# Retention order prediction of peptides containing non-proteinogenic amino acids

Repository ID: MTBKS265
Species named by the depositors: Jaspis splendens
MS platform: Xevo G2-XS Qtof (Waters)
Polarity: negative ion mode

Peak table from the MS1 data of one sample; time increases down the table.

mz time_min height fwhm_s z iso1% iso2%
826.187 8.58 4.9e2 1 - - -
811.182 8.58 4.7e2 1 - - -
1418.484 8.58 5.0e2 1 - - -
325.183 8.58 4.0e2 1 - - -
809.175 8.59 3.7e2 2 1 82 -
828.170 8.59 5.1e2 1 - - -
116.937 8.59 5.4e2 1 - - -
826.175 8.59 3.4e2 1 - - -
756.264 8.59 6.2e2 1 - - -
1416.499 8.59 3.0e2 1 - - -
826.205 8.60 2.6e2 1 - - -
827.184 8.60 6.3e2 1 - - -
755.270 8.60 5.3e2 1 - - -
137.012 8.60 2.5e2 1 - - -
828.201 8.60 3.2e2 1 - - -
754.266 8.61 4.6e2 1 - - -
748.218 8.61 2.7e2 1 - - -
826.186 8.61 3.8e2 1 - - -
100.929 8.61 2.5e2 1 - - -
741.249 8.61 3.5e2 0 - - -
325.190 8.61 2.5e2 1 - - -
102.933 8.61 2.5e2 1 - - -
117.931 8.62 2.6e2 1 - - -
746.209 8.62 3.6e2 1 - - -
754.249 8.63 3.4e2 1 - - -
339.198 8.63 3.0e2 1 - - -
739.230 8.63 2.5e2 1 - - -
227.168 8.63 2.5e2 1 - - -
195.815 8.63 5.0e2 1 - - -
753.271 8.63 5.0e2 1 - - -
744.216 8.63 3.9e2 1 - - -
753.244 8.63 4.4e2 1 - - -
100.937 8.64 4.0e2 1 - - -
711.244 8.64 6.1e2 2 - - -
827.200 8.64 2.7e2 0 1 50 38
745.246 8.65 3.4e2 1 - - -
746.227 8.65 4.1e2 2 - - -
100.933 8.65 5.2e2 2 - - -
755.245 8.65 2.7e2 1 1 67 -
755.273 8.65 2.8e2 1 - - -
199.809 8.66 2.8e2 1 - - -
102.933 8.68 3.0e2 2 - - -
325.188 8.69 5.1e2 1 - - -
512.297 8.69 3.6e2 4 - - -
745.227 8.69 2.6e2 1 - - -
134.894 8.69 2.6e2 1 - - -
195.813 8.69 5.8e2 1 - - -
243.193 8.69 2.4e2 0 - - -
710.260 8.70 3.7e2 1 - - -
707.272 8.70 2.6e2 1 - - -
325.182 8.71 3.3e2 2 - - -
134.895 8.72 2.6e2 1 - - -
229.183 8.73 3.1e2 1 - - -
512.302 8.73 4.1e2 1 - - -
708.262 8.74 2.7e2 1 - - -
325.193 8.75 2.9e2 3 - - -
195.808 8.75 6.2e2 2 - - -
100.934 8.77 4.6e2 1 - - -
100.941 8.79 2.5e2 1 - - -
199.803 8.79 2.5e2 1 - - -
199.807 8.80 3.7e2 3 - - -
102.934 8.81 3.0e2 2 - - -
229.180 8.81 3.2e2 1 - - -
117.928 8.82 3.2e2 3 - - -
187.941 8.82 2.6e2 1 1 13 -
512.302 8.82 3.2e2 1 - - -
199.807 8.83 4.3e2 2 - - -
134.894 8.85 2.4e2 3 - - -
195.812 8.87 6.2e2 1 - - -
199.813 8.87 3.2e2 1 - - -
243.203 8.87 2.9e2 1 - - -
197.815 8.88 3.8e2 1 - - -
116.937 8.89 3.1e2 1 - - -
195.812 8.89 5.8e2 1 - - -
134.899 8.89 2.9e2 1 - - -
199.800 8.90 3.5e2 1 - - -
199.805 8.91 3.7e2 4 - - -
100.937 8.92 2.8e2 1 - - -
526.324 8.92 3.6e2 2 - - -
199.810 8.96 3.6e2 1 - - -
243.194 8.96 2.8e2 1 - - -
117.928 8.97 3.2e2 1 - - -
526.312 8.97 2.7e2 1 - - -
325.185 8.97 3.3e2 1 - - -
526.317 8.98 3.4e2 1 - - -
199.809 8.99 2.6e2 1 - - -
438.262 9.01 3.4e2 2 - - -
325.180 9.01 3.5e2 2 - - -
100.939 9.01 2.7e2 1 - - -
117.929 9.02 3.1e2 1 - - -
199.805 9.02 4.1e2 2 - - -
526.305 9.03 4.9e2 1 - - -
325.193 9.03 3.4e2 1 - - -
438.280 9.03 2.5e2 1 - - -
102.935 9.04 2.9e2 1 - - -
391.253 9.04 3.8e2 0 - - -
197.812 9.06 4.7e2 2 - - -
527.323 9.06 3.2e2 1 - - -
195.811 9.06 5.6e2 5 - - -
117.928 9.07 2.6e2 1 - - -
438.262 9.07 5.5e2 1 - - -
325.186 9.07 3.2e2 4 - - -
102.937 9.08 3.1e2 2 - - -
199.803 9.08 3.0e2 3 - - -
243.193 9.08 2.4e2 1 - - -
100.933 9.08 5.8e2 3 - - -
516.290 9.09 2.9e2 1 - - -
100.941 9.09 2.6e2 1 - - -
187.940 9.09 2.7e2 1 - - -
527.304 9.10 2.5e2 1 - - -
134.893 9.10 3.7e2 1 - - -
787.158 9.10 3.3e2 1 1 38 -
243.194 9.10 2.4e2 0 - - -
197.817 9.10 4.2e2 1 - - -
311.166 9.11 2.7e2 3 - - -
199.804 9.13 4.7e2 1 - - -
197.809 9.13 5.9e2 1 - - -
134.899 9.13 2.6e2 1 - - -
516.286 9.14 3.7e2 2 - - -
598.251 9.14 2.8e2 1 - - -
176.843 9.14 2.5e2 1 - - -
197.813 9.14 3.8e2 0 - - -
100.931 9.15 3.7e2 1 - - -
117.928 9.15 3.0e2 1 - - -
311.168 9.15 3.0e2 2 - - -
438.278 9.15 4.6e2 1 - - -
134.894 9.16 3.2e2 1 - - -
187.943 9.16 2.7e2 1 - - -
199.802 9.17 2.6e2 1 - - -
241.185 9.17 2.5e2 1 - - -
199.805 9.18 4.7e2 1 - - -
100.934 9.18 6.4e2 2 - - -
339.200 9.18 3.0e2 1 - - -
325.185 9.19 3.6e2 2 1 27 -
197.814 9.19 2.5e2 1 - - -
199.806 9.19 3.7e2 1 - - -
195.814 9.19 3.2e2 2 - - -
438.271 9.19 4.9e2 1 - - -
117.927 9.20 2.8e2 1 - - -
466.295 9.20 2.4e2 0 - - -
438.263 9.21 5.6e2 1 - - -
516.277 9.21 3.7e2 1 - - -
243.203 9.21 2.4e2 1 - - -
598.251 9.21 2.5e2 1 - - -
485.282 9.22 2.5e2 1 - - -
438.267 9.22 5.4e2 3 - - -
325.184 9.22 2.9e2 1 - - -
339.202 9.23 3.5e2 1 - - -
598.258 9.23 2.7e2 0 - - -
516.297 9.23 3.6e2 1 - - -
311.165 9.23 3.6e2 1 - - -
195.806 9.24 3.6e2 1 - - -
197.804 9.24 3.5e2 1 - - -
102.932 9.25 4.3e2 1 - - -
195.814 9.25 5.4e2 1 - - -
528.318 9.25 2.8e2 2 - - -
100.933 9.26 6.1e2 3 - - -
134.894 9.26 2.9e2 1 - - -
178.842 9.26 2.4e2 1 - - -
199.806 9.26 3.1e2 1 - - -
311.170 9.28 3.9e2 1 - - -
311.165 9.30 3.3e2 3 - - -
339.200 9.30 3.0e2 2 - - -
199.811 9.30 4.4e2 1 - - -
100.936 9.30 3.9e2 1 - - -
277.146 9.30 2.7e2 3 - - -
325.184 9.30 4.2e2 2 - - -
311.228 9.31 3.5e2 1 - - -
199.805 9.31 3.4e2 1 - - -
197.802 9.31 2.7e2 1 - - -
391.259 9.31 2.4e2 1 - - -
527.314 9.31 3.8e2 1 - - -
311.166 9.31 2.6e2 0 - - -
311.172 9.32 3.7e2 1 - - -
134.893 9.32 2.4e2 3 - - -
527.324 9.33 3.0e2 0 1 39 -
117.930 9.33 2.8e2 1 - - -
102.932 9.34 2.5e2 1 - - -
117.927 9.35 4.6e2 3 - - -
100.930 9.38 5.1e2 2 - - -
199.807 9.38 3.0e2 3 - - -
116.935 9.38 6.2e2 1 - - -
197.807 9.38 5.3e2 1 - - -
311.170 9.38 4.7e2 2 - - -
485.294 9.38 2.6e2 1 - - -
526.330 9.39 3.2e2 1 1 22 -
325.190 9.39 2.9e2 1 - - -
187.939 9.39 2.8e2 1 - - -
325.182 9.40 3.1e2 1 - - -
197.813 9.40 2.8e2 2 - - -
325.187 9.41 4.8e2 0 - - -
176.852 9.42 3.0e2 1 - - -
243.195 9.43 2.8e2 1 - - -
195.810 9.43 4.4e2 2 - - -
102.932 9.43 2.4e2 1 - - -
100.937 9.43 4.3e2 1 - - -
199.802 9.44 3.3e2 1 - - -
134.895 9.44 2.9e2 0 - - -
117.928 9.45 2.9e2 1 - - -
311.175 9.45 4.2e2 1 - - -
